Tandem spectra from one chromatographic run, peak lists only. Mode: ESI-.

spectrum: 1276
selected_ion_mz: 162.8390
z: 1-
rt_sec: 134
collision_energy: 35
mz: [69.0515,81.0489,135.0405,162.8381]
RelativeIntensity: [8,7,8,100]

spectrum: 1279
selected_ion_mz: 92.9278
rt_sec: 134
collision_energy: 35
mz: [59.0134,65.0141,76.0123,86.1066,92.9274]
RelativeIntensity: [53,60,39,37,100]

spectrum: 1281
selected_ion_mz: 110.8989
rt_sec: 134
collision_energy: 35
mz: [77.9015,80.9648,95.0488,110.8984]
RelativeIntensity: [12,100,16,52]

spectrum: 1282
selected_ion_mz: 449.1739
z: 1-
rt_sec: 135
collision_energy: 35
mz: [62.9260,79.0484,83.0732,85.0017,101.0364,108.9014,110.8987,115.8886,253.2170,322.2763,343.3771]
RelativeIntensity: [21,23,25,22,22,25,26,21,100,24,23]

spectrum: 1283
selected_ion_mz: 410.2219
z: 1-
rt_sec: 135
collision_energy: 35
mz: [59.0135,71.9877,108.9013,110.8988,112.8959,115.8503,234.7796,246.0567]
RelativeIntensity: [18,13,58,100,30,12,14,13]

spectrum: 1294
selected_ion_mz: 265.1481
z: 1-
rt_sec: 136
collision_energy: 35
mz: [85.1192,96.9597,108.9016,110.8986,121.0296,137.0107,150.0854,153.9379,158.0265,186.8607,205.1593,229.1557,265.1475]
RelativeIntensity: [10,48,100,99,10,10,11,11,12,10,13,34,40]

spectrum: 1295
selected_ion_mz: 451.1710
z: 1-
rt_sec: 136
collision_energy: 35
mz: [50.9952,63.0062,92.9276,92.9587,94.9246,106.9472,178.9018,253.2168,254.2202,265.0803,280.8447,287.8842,288.2508,298.3560,318.8256]
RelativeIntensity: [13,11,23,11,18,13,13,100,52,13,15,12,13,13,16]

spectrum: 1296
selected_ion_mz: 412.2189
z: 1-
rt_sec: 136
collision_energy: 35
mz: [51.0590,65.8816,65.9034,75.9456,104.9898,108.9015,110.8988,149.9727,149.9802,149.9892,150.0043]
RelativeIntensity: [17,22,19,19,20,37,100,17,23,19,23]

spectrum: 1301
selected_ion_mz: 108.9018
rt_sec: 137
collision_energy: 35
mz: [52.2426,56.4021,58.1018,82.3111,92.2704,108.9017]
RelativeIntensity: [55,49,48,54,54,100]

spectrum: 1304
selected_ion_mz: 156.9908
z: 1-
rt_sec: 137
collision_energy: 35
mz: [59.0135]
RelativeIntensity: [100]

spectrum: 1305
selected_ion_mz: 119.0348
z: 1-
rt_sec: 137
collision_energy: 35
mz: [59.0135]
RelativeIntensity: [100]

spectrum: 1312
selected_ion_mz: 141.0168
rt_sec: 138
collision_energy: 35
mz: [59.0135]
RelativeIntensity: [100]

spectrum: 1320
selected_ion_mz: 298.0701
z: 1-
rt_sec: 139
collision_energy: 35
mz: [92.9275,100.0400,107.0638,149.8177,180.8407,183.0116,235.7630]
RelativeIntensity: [82,100,36,42,44,46,39]

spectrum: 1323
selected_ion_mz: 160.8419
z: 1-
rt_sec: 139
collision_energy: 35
mz: [59.0134,69.9138,71.0134,99.0081,116.9282,138.0013,160.8417]
RelativeIntensity: [14,8,23,19,12,8,100]

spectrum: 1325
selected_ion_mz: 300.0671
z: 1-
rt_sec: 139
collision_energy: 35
mz: [65.8821,92.9275,104.1079,251.2891]
RelativeIntensity: [31,100,33,28]

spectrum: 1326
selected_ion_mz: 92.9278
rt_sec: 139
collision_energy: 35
mz: [60.3778,65.0140,65.9980]
RelativeIntensity: [38,100,50]

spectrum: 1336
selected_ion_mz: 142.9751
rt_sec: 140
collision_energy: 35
mz: [59.0135]
RelativeIntensity: [100]

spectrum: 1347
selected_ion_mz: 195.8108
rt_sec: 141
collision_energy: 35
mz: [59.0135,61.9880,74.9423,78.0345,92.0250,118.9489,122.0243,149.9798,149.9874,150.0044,152.0348,160.8417,195.8105]
RelativeIntensity: [47,6,5,5,5,4,42,5,7,7,5,100,23]

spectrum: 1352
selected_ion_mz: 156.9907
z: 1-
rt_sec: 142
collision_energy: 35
mz: [59.0135]
RelativeIntensity: [100]

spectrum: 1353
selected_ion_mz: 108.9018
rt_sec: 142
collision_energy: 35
mz: [50.3731,52.6820,54.8023,64.2897,64.9378,66.3551,67.6793,68.7571,82.2882,108.9015]
RelativeIntensity: [51,49,45,51,44,58,48,48,49,100]

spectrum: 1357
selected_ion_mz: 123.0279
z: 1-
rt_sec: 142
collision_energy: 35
mz: [50.2301,55.8561,78.0345,91.7459,107.3283,108.0629,112.7361]
RelativeIntensity: [61,76,100,64,71,71,73]

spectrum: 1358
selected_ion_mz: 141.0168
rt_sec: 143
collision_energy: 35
mz: [59.0135]
RelativeIntensity: [100]

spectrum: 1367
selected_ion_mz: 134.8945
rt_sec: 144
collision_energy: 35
mz: [65.0142,66.0094,92.0251,99.9254,107.0359,134.8942]
RelativeIntensity: [27,9,100,9,4,22]

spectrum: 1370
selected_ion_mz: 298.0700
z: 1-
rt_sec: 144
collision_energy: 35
mz: [65.0078,79.9825,87.9553,92.9276,161.0407,209.9229]
RelativeIntensity: [85,90,87,100,89,88]

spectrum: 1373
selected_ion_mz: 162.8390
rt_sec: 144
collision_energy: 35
mz: [69.0360,89.8886,110.9279,134.1128,162.8386]
RelativeIntensity: [9,9,9,8,100]

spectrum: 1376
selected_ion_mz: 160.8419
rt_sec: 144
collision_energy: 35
mz: [56.0504,59.0134,60.0168,71.0134,85.0288,95.0726,109.9714,116.9281,160.8417]
RelativeIntensity: [7,20,9,13,8,7,7,9,100]

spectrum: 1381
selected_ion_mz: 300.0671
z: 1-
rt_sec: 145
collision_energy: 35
mz: [80.0466,88.0399,138.9556,149.9701,149.9795,149.9873,150.0059,150.0138,222.1915,245.8788,265.8584,276.0446]
RelativeIntensity: [52,100,56,71,59,82,59,63,61,64,58,65]

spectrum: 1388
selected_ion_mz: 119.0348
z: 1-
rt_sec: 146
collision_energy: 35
mz: [59.0135]
RelativeIntensity: [100]

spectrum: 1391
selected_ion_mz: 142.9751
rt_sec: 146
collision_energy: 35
mz: [59.0135]
RelativeIntensity: [100]

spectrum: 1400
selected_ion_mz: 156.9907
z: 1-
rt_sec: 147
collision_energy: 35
mz: [59.0135]
RelativeIntensity: [100]

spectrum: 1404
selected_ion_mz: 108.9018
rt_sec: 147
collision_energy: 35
mz: [50.7478,55.1259,61.9286,66.7912,74.0013,101.0003,105.3869]
RelativeIntensity: [99,92,87,78,100,99,93]

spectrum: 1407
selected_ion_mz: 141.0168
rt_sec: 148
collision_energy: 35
mz: [59.0135]
RelativeIntensity: [100]

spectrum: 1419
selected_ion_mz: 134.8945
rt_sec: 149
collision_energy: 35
mz: [65.0142,66.0094,92.0251,99.9254,107.0359,134.8942]
RelativeIntensity: [26,10,100,7,4,17]

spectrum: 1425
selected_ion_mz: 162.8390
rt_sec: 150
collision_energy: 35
mz: [61.9879,89.0240,162.8384]
RelativeIntensity: [3,100,28]

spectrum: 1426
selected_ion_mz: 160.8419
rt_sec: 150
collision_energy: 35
mz: [59.0135,71.0134,113.9866,115.0397,124.9168,148.1008,150.1286,160.8416]
RelativeIntensity: [26,15,10,10,10,9,10,100]

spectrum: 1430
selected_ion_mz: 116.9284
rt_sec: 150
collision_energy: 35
mz: [59.0134,73.0291,98.0242,99.9254,116.9281]
RelativeIntensity: [30,46,8,100,83]

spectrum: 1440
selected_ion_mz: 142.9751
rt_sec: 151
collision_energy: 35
mz: [59.0135]
RelativeIntensity: [100]

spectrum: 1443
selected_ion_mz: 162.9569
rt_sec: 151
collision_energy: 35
mz: [55.0823,89.0240,93.0881,97.0918,104.1248]
RelativeIntensity: [3,100,3,3,4]

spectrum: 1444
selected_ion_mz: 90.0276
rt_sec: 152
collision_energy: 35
mz: [71.0134,87.0084,90.0273]
RelativeIntensity: [40,23,100]

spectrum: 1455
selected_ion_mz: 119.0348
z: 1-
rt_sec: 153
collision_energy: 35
mz: [59.0135]
RelativeIntensity: [100]

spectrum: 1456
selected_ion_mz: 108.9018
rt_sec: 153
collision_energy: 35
mz: [53.6450,59.4270,63.0103,77.2258,93.5269]
RelativeIntensity: [92,96,100,98,96]

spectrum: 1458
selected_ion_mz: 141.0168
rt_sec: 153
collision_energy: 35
mz: [59.0135]
RelativeIntensity: [100]

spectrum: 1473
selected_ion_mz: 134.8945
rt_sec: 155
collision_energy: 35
mz: [65.0142,66.0094,92.0250,99.9254,134.8942]
RelativeIntensity: [28,9,100,5,11]

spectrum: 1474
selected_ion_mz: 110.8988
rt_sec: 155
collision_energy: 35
mz: [66.0086,83.1267,90.6804]
RelativeIntensity: [74,93,100]

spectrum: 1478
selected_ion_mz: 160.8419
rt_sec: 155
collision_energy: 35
mz: [59.0134,71.0134,83.0644,126.8837,151.1503,160.8417]
RelativeIntensity: [38,22,13,13,12,100]

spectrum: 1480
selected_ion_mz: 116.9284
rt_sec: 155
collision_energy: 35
mz: [59.0134,73.0291,75.0083,99.9254,116.9280]
RelativeIntensity: [26,35,12,100,65]

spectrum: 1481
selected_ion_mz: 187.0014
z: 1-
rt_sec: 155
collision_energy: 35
mz: [51.9666,59.0134,89.0241]
RelativeIntensity: [8,9,100]

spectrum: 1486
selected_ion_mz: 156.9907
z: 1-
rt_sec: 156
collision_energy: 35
mz: [59.0135]
RelativeIntensity: [100]

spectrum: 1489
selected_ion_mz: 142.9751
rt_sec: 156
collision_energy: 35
mz: [59.0135]
RelativeIntensity: [100]

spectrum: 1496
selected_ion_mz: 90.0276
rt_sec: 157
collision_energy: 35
mz: [61.2770,61.6073,72.2978,73.1834,75.8677]
RelativeIntensity: [81,81,84,93,100]

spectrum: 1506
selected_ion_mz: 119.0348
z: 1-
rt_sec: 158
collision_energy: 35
mz: [59.0135]
RelativeIntensity: [100]

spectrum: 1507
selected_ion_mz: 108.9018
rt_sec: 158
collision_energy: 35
mz: [54.0828,56.4676,59.4816,60.4307,66.3893,95.5078,95.6699,102.0539,103.4217,104.4491]
RelativeIntensity: [89,81,78,90,83,76,97,78,100,75]

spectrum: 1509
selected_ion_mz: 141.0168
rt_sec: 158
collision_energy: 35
mz: [59.0135]
RelativeIntensity: [100]

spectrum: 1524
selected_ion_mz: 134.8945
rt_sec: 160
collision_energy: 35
mz: [65.0142,66.0094,92.0250,99.9254,134.8942]
RelativeIntensity: [24,8,100,4,9]

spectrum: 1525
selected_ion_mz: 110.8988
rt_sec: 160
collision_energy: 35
mz: [54.5735,55.1652,57.6463,68.6656,74.2840,78.4743,82.4370,96.9748,105.8323,110.8987]
RelativeIntensity: [80,93,100,78,85,89,86,90,100,84]

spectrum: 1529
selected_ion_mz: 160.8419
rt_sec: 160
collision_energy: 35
mz: [59.0134,71.0133,73.0289,87.0082,91.9483,116.9278,160.8418]
RelativeIntensity: [27,13,13,17,14,23,100]

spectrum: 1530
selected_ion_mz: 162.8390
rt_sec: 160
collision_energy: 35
mz: [61.9878,88.9425,89.0239,162.8386]
RelativeIntensity: [28,17,76,100]

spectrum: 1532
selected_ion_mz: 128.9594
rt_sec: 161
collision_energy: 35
mz: [53.4353,56.8470,68.0361,68.1466,98.4076,117.7515,121.7281]
RelativeIntensity: [83,87,100,98,88,93,87]

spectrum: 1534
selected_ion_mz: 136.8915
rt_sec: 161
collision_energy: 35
mz: [61.9878,65.0141,92.0250,93.0282,93.0340,93.0452,99.9253,136.8913]
RelativeIntensity: [17,16,16,39,44,15,35,100]

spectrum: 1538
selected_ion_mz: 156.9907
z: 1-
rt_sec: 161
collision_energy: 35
mz: [59.0135]
RelativeIntensity: [100]

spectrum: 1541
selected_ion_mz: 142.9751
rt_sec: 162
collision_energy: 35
mz: [59.0135]
RelativeIntensity: [100]

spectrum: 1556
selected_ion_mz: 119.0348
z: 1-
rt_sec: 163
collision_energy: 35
mz: [59.0135]
RelativeIntensity: [100]

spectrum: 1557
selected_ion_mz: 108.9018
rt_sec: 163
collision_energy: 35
mz: [54.6537,55.0968,55.2673,67.7752,72.3361,72.5916,79.0132,80.7894,89.7074,93.1286,98.1393,108.9017]
RelativeIntensity: [83,75,79,100,88,98,91,80,94,88,100,97]

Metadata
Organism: Vibrio cholerae
MS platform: Thermo Fusion Orbitrap
Strain: N16961 background
Material: bacterial cells
Method: hilic neg
This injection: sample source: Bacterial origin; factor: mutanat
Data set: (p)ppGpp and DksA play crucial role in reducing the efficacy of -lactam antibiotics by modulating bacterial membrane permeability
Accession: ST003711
